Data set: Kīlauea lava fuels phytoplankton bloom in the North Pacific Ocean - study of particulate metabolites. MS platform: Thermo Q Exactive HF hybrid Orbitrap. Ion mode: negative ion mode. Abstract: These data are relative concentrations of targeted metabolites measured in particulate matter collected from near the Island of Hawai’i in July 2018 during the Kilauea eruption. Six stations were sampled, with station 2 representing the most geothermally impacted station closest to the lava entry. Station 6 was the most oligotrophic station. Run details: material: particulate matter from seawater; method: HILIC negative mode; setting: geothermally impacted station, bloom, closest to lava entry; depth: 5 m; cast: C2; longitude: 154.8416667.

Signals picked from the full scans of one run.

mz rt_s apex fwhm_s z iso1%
61.017 312 1.4e5 14 - -
135.035 313 5.3e4 11 - -
211.062 314 5.3e4 6 - -
313.931 315 2.3e5 20 - -
206.163 315 6.0e4 13 - -
159.886 316 1.1e5 6 - -
60.978 317 1.0e5 10 - -
60.975 318 1.2e5 30 - -
221.875 318 1.1e5 9 - -
112.998 318 1.0e5 22 - -
212.872 318 7.6e4 12 - -
435.805 318 7.6e4 6 - -
273.077 319 2.5e5 16 - -
63.991 319 2.3e5 14 - -
223.872 319 8.9e4 8 - -
161.913 319 8.5e4 8 - -
61.998 320 1.1e5 9 - -
62.984 320 9.0e4 13 - -
61.017 321 1.3e5 20 - -
60.980 322 1.3e5 23 - -
134.894 322 9.8e4 13 - -
250.145 322 8.8e4 6 - -
74.993 323 3.2e5 7 - -
61.027 323 1.9e5 23 - -
89.023 323 8.8e4 7 - -
281.249 323 8.5e4 6 - -
233.154 323 5.9e4 10 - -
60.869 325 2.6e5 11 - -
157.012 325 5.9e4 10 - -
98.024 326 6.5e4 7 - -
60.973 327 1.2e5 51 - -
167.057 329 2.8e5 497 - -
137.027 329 8.2e4 21 - -
239.113 329 6.6e4 15 - -
61.003 330 1.5e5 12 - -
117.091 330 6.8e4 18 - -
130.930 330 6.2e4 17 - -
194.030 331 8.7e4 18 - -
61.037 331 7.7e4 7 - -
60.947 331 1.9e5 26 - -
61.036 331 1.6e5 45 - -
156.996 332 7.6e4 24 - -
243.160 332 6.8e4 12 - -
206.163 332 5.8e4 9 - -
72.992 333 1.7e5 34 - -
134.046 333 1.1e5 16 - -
272.055 333 7.0e4 14 - -
325.185 334 9.0e4 7 - -
89.023 334 7.7e4 7 - -
136.039 335 1.2e5 24 - -
134.864 336 7.4e4 11 - -
212.872 336 7.3e4 21 - -
196.903 336 5.5e4 7 - -
135.097 337 2.5e5 16 - -
411.090 337 1.8e5 83 - -
212.132 337 6.1e4 13 - -
172.007 338 2.1e5 15 - -
180.090 338 2.0e5 19 - -
167.836 338 6.0e4 12 - -
437.803 339 8.8e4 25 - -
226.108 339 7.6e4 14 - -
391.181 339 7.0e4 13 - -
180.094 340 3.5e5 20 - -
210.071 340 2.4e5 30 - -
109.040 342 1.1e5 14 - -
134.894 342 8.2e4 23 - -
211.282 342 7.1e4 13 - -
216.830 342 5.4e4 8 - -
178.080 342 1.8e5 18 - -
390.176 342 1.6e5 31 - -
306.058 342 1.1e5 25 - -
150.049 342 9.5e4 27 - -
281.036 343 1.1e5 19 - -
206.046 343 6.3e4 8 - -
220.998 344 1.5e5 25 - -
61.010 345 1.4e5 23 - -
61.003 346 1.4e5 8 - -
146.024 346 6.7e4 8 - -
279.039 347 2.7e5 23 - -
243.062 347 2.5e5 19 - -
138.019 347 9.7e4 53 - -
192.911 347 7.8e4 19 - -
165.018 348 6.1e4 11 - -
227.740 349 1.4e5 20 - -
127.896 349 7.1e4 27 - -
157.012 349 6.3e4 5 - -
128.034 349 6.2e4 27 - -
233.154 349 5.6e4 7 - -
148.112 350 4.9e4 9 - -
61.017 352 1.6e5 8 - -
87.008 352 7.4e4 13 - -
211.282 352 6.6e4 10 - -
286.912 354 1.2e5 23 - -
227.741 354 1.2e5 7 - -
250.145 354 7.2e4 7 - -
205.159 355 3.4e5 375 - -
164.071 355 1.7e5 22 - -
192.911 355 7.4e4 5 - -
215.092 356 1.3e5 45 - -
136.936 356 7.4e4 27 - -
61.027 356 2.0e5 41 - -
196.903 356 6.3e4 15 - -
437.803 357 5.7e4 12 - -
117.055 357 5.1e4 8 - -
117.928 358 2.4e5 123 - -
61.027 358 1.8e5 37 - -
118.926 358 6.5e4 11 - -
195.905 359 2.2e5 118 - -
194.940 359 1.1e5 51 - -
61.010 360 1.4e5 23 - -
239.140 361 3.1e5 146 - -
141.001 361 2.1e5 61 - -
311.169 361 1.1e5 93 - -
112.998 361 6.4e4 8 - -
214.080 362 3.4e5 50 - -
61.016 362 1.0e5 12 - -
340.908 362 7.5e4 9 - -
192.911 363 8.6e4 13 - -
272.055 363 7.5e4 14 - -
149.076 363 5.9e4 7 - -
272.884 364 1.6e5 46 - -
232.925 365 3.5e5 73 - -
61.010 365 1.3e5 24 - -
61.008 366 1.2e5 63 - -
61.011 366 1.1e5 14 - -
137.027 366 9.8e4 43 - -
124.990 366 9.1e4 12 - -
99.925 368 1.4e5 34 - -
265.148 368 1.2e5 56 - -
148.112 368 8.6e4 8 - -
129.091 368 6.4e4 8 - -
226.108 369 8.7e4 47 - -
233.924 369 7.7e4 8 - -
109.040 370 2.1e5 6 - -
199.170 370 1.1e5 121 - -
167.053 370 7.3e4 11 - -
281.249 370 6.5e4 12 - -
60.869 370 2.9e5 14 - -
61.017 370 1.3e5 13 - -
107.933 370 7.3e4 22 - -
132.983 370 5.9e4 10 - -
170.081 370 5.7e4 7 - -
292.892 371 2.5e5 58 - -
310.902 371 1.6e5 60 - -
172.121 371 9.4e4 16 - -
272.054 372 1.0e5 17 - -
165.019 372 6.5e4 9 - -
117.091 372 5.4e4 13 - -
60.973 373 1.4e5 39 - -
95.983 374 2.9e5 29 - -
206.046 374 8.9e4 21 - -
98.024 376 6.5e4 9 - -
107.035 377 2.2e5 7 - -
82.040 377 6.9e4 7 - -
157.050 377 5.3e4 13 - -
148.112 377 4.3e4 6 - -
227.738 378 1.1e5 13 - -
346.924 378 1.1e5 25 - -
127.896 378 8.5e4 44 - -
91.029 379 7.4e4 7 - -
87.008 379 5.2e4 6 - -
60.967 380 1.7e5 31 - -
366.036 380 1.2e5 65 - -
233.924 380 8.2e4 7 - -
140.071 381 8.1e4 19 - -
192.911 381 7.4e4 7 - -
206.163 381 6.2e4 8 - -
377.143 382 1.2e5 73 - -
164.035 384 1.2e5 22 - -
60.869 385 3.3e5 7 - -
238.128 385 2.9e5 87 - -
174.954 385 2.0e5 126 - -
61.027 385 1.9e5 36 - -
96.984 385 1.3e5 75 - -
238.109 385 9.8e4 78 - -
156.996 385 7.6e4 7 - -
118.926 385 7.5e4 19 - -
214.081 385 2.7e5 7 - -
212.872 385 6.6e4 9 - -
309.113 387 7.0e4 12 - -
211.282 389 5.7e4 11 - -
60.869 390 3.6e5 10 - -
154.036 390 7.9e4 18 - -
79.956 391 1.8e5 33 - -
135.944 392 2.2e5 53 - -
135.030 392 1.6e5 22 - -
268.946 392 1.2e5 29 - -
60.978 392 9.8e4 25 - -
281.248 392 5.5e4 14 - -
60.957 393 1.1e5 8 - -
196.903 393 7.4e4 13 - -
313.932 393 6.1e4 9 - -
227.737 394 1.4e5 16 - -
61.010 394 1.2e5 13 - -
61.027 395 1.2e5 6 - -
60.974 396 8.7e4 14 - -
340.908 396 6.5e4 7 - -
157.050 396 5.1e4 7 - -
226.083 398 7.5e4 11 - -
240.871 398 7.3e4 6 - -
64.000 398 7.3e4 6 - -
216.830 398 6.0e4 11 - -
117.018 398 5.6e4 10 - -
61.002 399 1.9e5 12 - -
129.091 399 4.7e4 5 - -
60.947 399 2.1e5 27 - -
60.967 399 1.4e5 6 - -
437.087 399 1.2e5 20 - -
60.869 400 3.2e5 6 - -
227.740 402 1.2e5 51 - -
87.008 402 7.8e4 6 - -
60.869 403 3.4e5 7 - -
325.185 403 8.1e4 17 - -
116.949 403 5.6e4 8 - -
101.023 405 9.5e4 95 - -
60.973 406 1.4e5 18 - -
134.894 406 5.5e4 8 - -
473.283 407 1.1e5 111 - -
60.957 408 1.4e5 6 - -
107.933 408 6.4e4 34 - -
61.010 410 1.5e5 5 - -
212.937 410 1.3e5 50 - -
60.979 410 9.7e4 22 - -
61.017 410 7.9e4 6 - -
212.872 410 7.3e4 17 - -
157.050 410 5.1e4 5 - -
61.008 411 1.1e5 49 - -
140.985 411 3.6e5 21 - -
137.940 411 1.2e5 85 - -
117.018 411 7.0e4 9 - -
215.092 411 5.9e4 7 - -
60.976 412 1.1e5 13 - -
148.112 412 6.1e4 19 - -
325.185 413 5.8e4 7 - -
206.163 413 5.4e4 10 - -
437.803 413 4.9e4 7 - -
96.959 414 2.9e5 155 - -
61.036 415 1.8e5 45 - -
61.026 415 1.1e5 7 - -
132.867 415 8.6e4 16 - -
102.988 415 6.5e4 9 - -
240.871 415 6.0e4 15 - -
239.113 415 5.8e4 14 - -
222.970 415 5.3e4 11 - -
107.035 418 3.6e5 6 - -
109.040 418 2.7e5 6 - -
91.029 418 1.9e5 10 - -
120.056 418 1.1e5 6 - -
110.035 418 7.3e4 8 - -
156.066 418 5.5e4 11 - -
214.081 419 2.6e5 26 - -
227.736 420 1.0e5 13 - -
134.894 420 6.4e4 8 - -
286.913 421 8.1e4 26 - -
146.024 422 4.2e4 12 - -
60.967 423 1.6e5 10 - -
256.086 423 1.4e5 49 - -
224.045 423 5.6e4 18 - -
156.943 423 1.4e5 31 - -
61.016 423 1.4e5 11 - -
95.975 423 6.9e4 33 - -
130.086 424 2.8e5 17 - -
226.108 424 7.8e4 16 - -
134.864 424 5.6e4 8 - -
205.867 425 8.6e4 22 - -
112.998 425 5.8e4 10 - -
136.936 426 7.5e4 28 - -
129.091 426 6.3e4 10 - -
211.282 426 6.1e4 6 - -
208.934 427 3.5e5 29 - -
229.144 427 1.8e5 12 - -
210.931 427 1.5e5 37 - -
238.109 427 8.6e4 26 - -
216.830 427 5.4e4 18 - -
61.018 428 9.7e4 5 - -
118.926 429 7.0e4 13 - -
170.082 430 5.3e4 7 - -
87.008 431 7.4e4 19 - -
214.080 432 2.1e5 7 - -
60.979 432 8.3e4 10 - -
194.940 432 8.1e4 5 - -
377.142 432 6.8e4 7 - -
138.019 432 6.7e4 11 - -
109.040 433 2.7e5 4 - -
155.946 433 2.3e5 71 - -
240.871 433 6.5e4 8 - -
137.027 434 8.7e4 18 - -
173.957 435 3.1e5 110 - -
61.010 435 9.8e4 17 - -
117.055 435 6.8e4 20 - -
96.976 435 3.7e5 7 - -
60.870 436 3.3e5 5 - -
311.169 436 9.4e4 8 - -
437.803 436 7.6e4 17 - -
60.966 437 1.9e5 16 - -
180.052 438 9.1e4 17 - -
116.949 438 6.2e4 11 - -
215.128 439 2.1e5 9 - -
135.029 439 6.7e4 14 - -
129.055 439 5.8e4 6 - -
242.103 439 5.7e4 6 - -
60.976 440 9.3e4 7 - -
115.039 440 8.4e4 29 - -
161.045 441 9.5e4 12 - -
174.961 441 5.0e4 5 - -
169.098 442 3.5e5 28 - -
117.040 442 1.0e5 18 - -
215.092 442 8.7e4 17 - -
156.066 442 5.9e4 15 - -
102.988 443 1.0e5 9 - -
140.965 443 6.4e4 6 - -
178.072 444 1.8e5 16 - -
159.077 444 1.1e5 14 - -
240.871 444 7.8e4 8 - -
119.034 445 1.1e5 8 - -
129.091 445 6.4e4 10 - -
131.083 445 2.7e5 18 - -
61.002 445 2.7e5 7 - -
164.035 445 1.4e5 38 - -
91.029 446 3.5e5 5 - -
109.040 446 2.8e5 7 - -
130.086 446 2.6e5 16 - -
159.066 446 2.2e5 6 - -
171.067 446 1.8e5 5 - -
123.055 446 1.0e5 7 - -
280.265 446 7.7e4 13 - -
328.906 447 8.6e4 15 - -
86.024 447 6.0e4 8 - -
60.973 448 1.2e5 27 - -
108.986 448 8.3e4 11 - -
116.071 449 3.8e5 16 - -
562.875 449 3.2e5 5 - -
60.947 449 2.5e5 11 - -
102.055 449 1.3e5 31 - -
167.053 449 9.2e4 21 - -
122.975 450 1.2e5 37 - -
78.966 451 1.7e5 184 - -
128.993 452 1.6e5 16 - -
214.080 453 2.8e5 28 - -
227.736 453 1.5e5 26 - -
125.990 453 1.2e5 10 - -
61.017 454 3.0e5 13 - -
64.000 454 9.8e4 15 - -
61.027 455 1.9e5 15 - -
60.966 455 1.8e5 9 - -
61.009 455 1.3e5 39 - -
188.092 455 8.0e4 6 - -
302.001 456 1.5e5 5 - -
162.041 457 2.3e5 9 - -
60.976 457 1.5e5 31 - -
138.019 457 9.5e4 24 - -
249.970 458 2.8e5 10 - -
151.062 458 2.6e5 26 - -
61.036 458 1.9e5 32 - -
348.870 458 2.7e5 55 - -
105.935 458 2.1e5 49 - -
103.039 458 1.9e5 26 - -
268.071 458 1.9e5 84 - -
266.090 458 9.9e4 13 - -
134.864 458 6.6e4 6 - -
265.148 460 9.0e4 12 - -
61.027 461 2.0e5 30 - -
199.170 461 1.2e5 43 - -
195.905 462 1.8e5 50 - -
292.892 462 9.5e4 17 - -
77.968 463 2.1e5 69 - -
376.935 463 1.4e5 26 - -
127.896 463 1.2e5 40 - -
108.986 463 7.4e4 14 - -
212.873 463 7.3e4 15 - -
132.983 464 2.4e5 23 - -
214.081 465 2.8e5 22 - -
137.940 465 1.1e5 33 - -
61.005 465 9.3e4 6 - -
117.018 465 8.8e4 10 - -
211.282 465 6.8e4 8 - -
112.998 465 6.6e4 6 - -
61.008 466 1.7e5 28 - -
60.973 466 1.4e5 58 - -
115.075 468 2.4e5 41 - -
139.016 468 9.9e4 8 - -
84.008 468 9.9e4 39 - -
93.033 470 2.9e5 49 - -
61.017 470 2.6e5 9 - -
267.074 470 2.3e5 18 - -
60.973 470 1.6e5 29 - -
148.112 470 7.3e4 8 - -
106.040 471 3.8e5 7 - -
125.990 471 1.2e5 12 - -
72.992 471 1.0e5 108 - -
298.957 471 2.4e5 28 - -
60.967 471 1.8e5 12 - -
192.911 472 6.7e4 18 - -
227.739 473 1.4e5 37 - -
128.993 473 1.2e5 12 - -
140.965 473 1.0e5 46 - -
283.629 473 9.1e4 120 - -
140.071 475 9.5e4 31 - -
206.163 475 8.0e4 11 - -
61.115 476 3.6e5 15 - -
